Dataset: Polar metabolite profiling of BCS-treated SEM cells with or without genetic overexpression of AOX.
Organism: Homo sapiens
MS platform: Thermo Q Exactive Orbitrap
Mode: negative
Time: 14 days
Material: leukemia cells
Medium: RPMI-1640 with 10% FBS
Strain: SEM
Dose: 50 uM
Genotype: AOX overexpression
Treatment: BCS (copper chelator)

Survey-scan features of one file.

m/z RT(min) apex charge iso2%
385.062 9.45 3.3e6 - -
99.009 9.48 1.7e6 1 -
128.035 9.48 1.2e6 - -
138.020 9.50 2.8e6 1 -
146.046 9.63 5.9e7 1 1
128.035 9.63 8.0e6 1 -
214.049 9.63 1.4e6 - -
152.060 9.63 1.2e6 - -
174.041 9.73 8.6e6 1 1
96.970 9.78 4.1e6 - -
182.059 9.78 3.7e6 1 -
244.059 9.78 2.4e6 - -
132.030 9.78 1.5e6 - -
394.965 9.80 1.2e7 1 6
94.981 9.80 2.8e6 - -
115.004 9.80 2.2e6 - -
257.981 9.80 1.7e6 1 -
137.041 9.80 1.2e6 - -
394.966 9.92 5.7e7 1 11
503.054 9.92 1.9e7 1 10
257.981 9.92 7.0e6 1 16
304.061 9.92 6.8e6 1 5
306.985 9.92 5.7e6 1 -
506.058 9.92 2.9e6 1 9
375.038 9.92 2.0e6 1 3
364.991 9.92 1.9e6 1 8
351.057 9.92 1.7e6 - -
393.049 9.92 1.4e6 1 -
171.006 9.97 5.3e6 1 -
138.020 9.97 1.9e6 - -
87.009 10.00 6.5e6 - -
363.034 10.00 1.2e6 1 -
94.981 10.05 3.5e6 - -
117.019 10.05 1.6e6 - -
89.024 10.05 1.2e6 - -
409.043 10.07 1.1e7 - -
391.033 10.07 3.9e6 - -
408.047 10.07 2.7e6 - -
401.058 10.07 4.3e6 1 4
419.068 10.07 3.3e6 1 6
383.047 10.07 2.9e6 - -
175.025 10.10 1.4e8 1 1
394.965 10.10 7.5e7 1 8
191.020 10.10 3.4e7 1 1
257.981 10.10 1.5e7 - -
209.030 10.10 1.1e7 1 2
427.054 10.10 8.8e6 1 5
367.052 10.10 7.5e6 1 3
306.985 10.10 7.2e6 1 7
385.063 10.10 4.8e6 1 3
165.041 10.10 3.4e6 1 -
115.004 10.10 3.2e6 - -
375.038 10.10 2.6e6 1 2
152.989 10.10 2.4e6 - -
426.057 10.10 2.3e6 - -
169.992 10.10 2.2e6 - -
393.048 10.10 2.2e6 1 4
259.984 10.10 2.1e6 - -
364.991 10.10 2.1e6 1 2
410.047 10.10 1.5e6 - -
146.046 10.10 1.3e6 - -
87.009 10.12 7.7e6 - -
101.024 10.12 2.1e6 1 -
426.022 10.14 2.0e6 1 6
147.030 10.15 2.9e7 1 1
129.019 10.15 2.1e7 - -
111.009 10.15 3.9e6 1 -
99.009 10.15 2.9e6 1 -
117.019 10.15 2.7e6 1 -
85.029 10.15 1.8e6 1 -
138.020 10.20 1.9e6 - -
606.075 10.22 4.1e6 1 4
207.015 10.35 2.1e6 1 -
394.966 10.37 2.1e7 1 10
306.985 10.37 2.0e6 1 8
257.981 10.37 1.4e6 1 20
94.981 10.38 3.4e6 - -
145.014 10.38 2.8e6 1 -
163.025 10.38 2.6e6 1 -
75.009 10.38 2.2e6 1 -
394.966 10.60 2.3e7 1 10
306.985 10.60 2.1e6 1 -
257.981 10.60 1.7e6 1 20
394.965 10.66 1.8e7 1 8
257.981 10.66 1.7e6 - -
306.985 10.66 1.6e6 1 11
179.056 10.68 1.5e7 1 1
173.009 10.68 2.9e6 1 -
133.014 10.71 2.4e7 1 1
115.004 10.71 2.5e6 1 -
96.970 10.71 1.4e6 - -
394.965 10.84 6.7e6 1 8
437.019 10.94 1.4e6 1 4
207.015 10.96 1.3e7 - -
135.030 10.99 5.8e7 1 1
423.023 10.99 3.6e7 1 3
422.026 10.99 8.4e6 - -
91.022 11.06 2.3e6 - -
505.988 11.08 9.3e6 1 3
565.049 11.08 2.4e6 1 5
527.957 11.09 2.8e6 1 15
263.475 11.09 1.7e6 2 -
136.033 11.12 1.6e6 - -
94.981 11.68 2.7e6 - -
313.004 11.68 1.3e6 1 2
88.988 11.70 2.6e6 - -
165.041 11.73 4.9e6 1 1
209.030 11.73 2.4e6 1 1
88.988 11.81 7.9e6 1 1
96.960 12.01 1.8e6 - -
154.014 12.06 2.2e6 1 -
482.961 12.08 2.5e6 1 4
191.020 12.16 1.2e7 1 1
111.009 12.16 1.4e6 - -
213.981 12.32 3.1e6 - -
197.977 12.32 2.4e6 - -
123.999 12.34 9.8e6 1 5
152.989 12.34 4.5e6 - -
108.004 12.34 2.1e6 1 -
151.994 12.34 2.0e6 1 -
197.994 12.34 1.8e6 - -
122.991 12.34 1.7e6 1 24
197.987 12.37 3.8e8 1 4
153.997 12.37 8.0e7 1 4
106.996 12.37 7.1e6 1 6
94.980 12.37 2.7e6 - -
110.991 12.37 1.3e6 - -
91.022 12.39 2.1e6 - -
169.992 12.39 1.6e6 - -
129.019 12.42 1.5e6 - -
173.009 12.50 1.8e6 1 -
138.020 12.52 1.6e6 - -
94.981 12.62 2.4e6 - -
216.015 12.83 1.6e6 1 -
91.022 13.14 1.8e6 - -
91.022 13.43 1.8e6 - -
302.052 13.66 3.6e6 1 2
91.022 13.66 1.8e6 - -
320.062 13.68 7.3e6 1 2
94.981 13.68 2.2e6 - -
173.104 14.10 2.4e6 1 -
91.022 14.10 1.9e6 - -
94.981 14.15 2.2e6 - -
94.981 14.23 2.1e6 - -
91.022 14.80 1.6e6 - -
94.981 14.82 2.1e6 - -
91.022 15.00 1.7e6 - -
410.960 15.29 5.7e6 - -
94.981 15.42 2.1e6 - -
94.981 15.63 2.1e6 - -
91.022 15.63 1.6e6 - -
91.022 15.81 1.7e6 - -
94.981 15.91 2.0e6 - -
91.022 16.17 1.6e6 - -
94.981 16.30 2.1e6 - -
91.022 16.38 2.0e6 - -
94.981 16.69 1.9e6 - -
91.022 16.88 1.8e6 - -
94.981 16.90 1.9e6 - -
94.981 17.03 1.8e6 - -
91.022 17.21 1.5e6 - -
94.981 17.32 1.9e6 - -
94.981 17.45 1.8e6 - -
91.022 17.45 1.6e6 - -
94.981 17.68 1.9e6 - -
270.942 17.91 2.8e6 - -
206.950 17.91 2.1e6 - -
376.907 17.92 1.9e6 - -
188.939 17.93 3.5e7 1 1
122.968 17.93 3.2e7 - -
100.986 17.93 9.7e6 1 -
738.760 17.93 2.7e6 1 -
771.748 17.93 2.6e6 - -
312.914 17.93 1.9e6 - -
145.984 17.93 1.8e6 - -
844.728 17.93 1.6e6 1 -
228.932 17.95 6.5e7 1 -
294.904 17.95 4.1e7 1 2
334.896 17.95 4.0e7 - -
347.886 17.95 1.5e7 1 -
506.832 17.95 1.2e7 - -
546.824 17.95 7.7e6 1 4
348.388 17.95 1.3e6 2 -
162.960 17.95 5.7e7 - -
400.868 17.95 4.3e7 1 2
440.861 17.95 2.0e7 1 -
367.882 17.95 1.2e7 1 -
612.799 17.95 1.2e7 1 3
268.924 17.95 1.2e7 - -
824.729 17.95 8.7e6 1 4
718.764 17.95 5.6e6 - -
685.779 17.95 3.2e6 - -
665.780 17.95 3.1e6 1 -
632.795 17.95 2.8e6 - -
204.971 17.95 2.5e6 - -
94.981 17.95 2.3e6 - -
140.978 17.95 2.1e6 - -
416.899 17.97 1.5e6 - -
791.744 17.98 2.0e6 1 -
335.900 17.98 1.4e6 - -
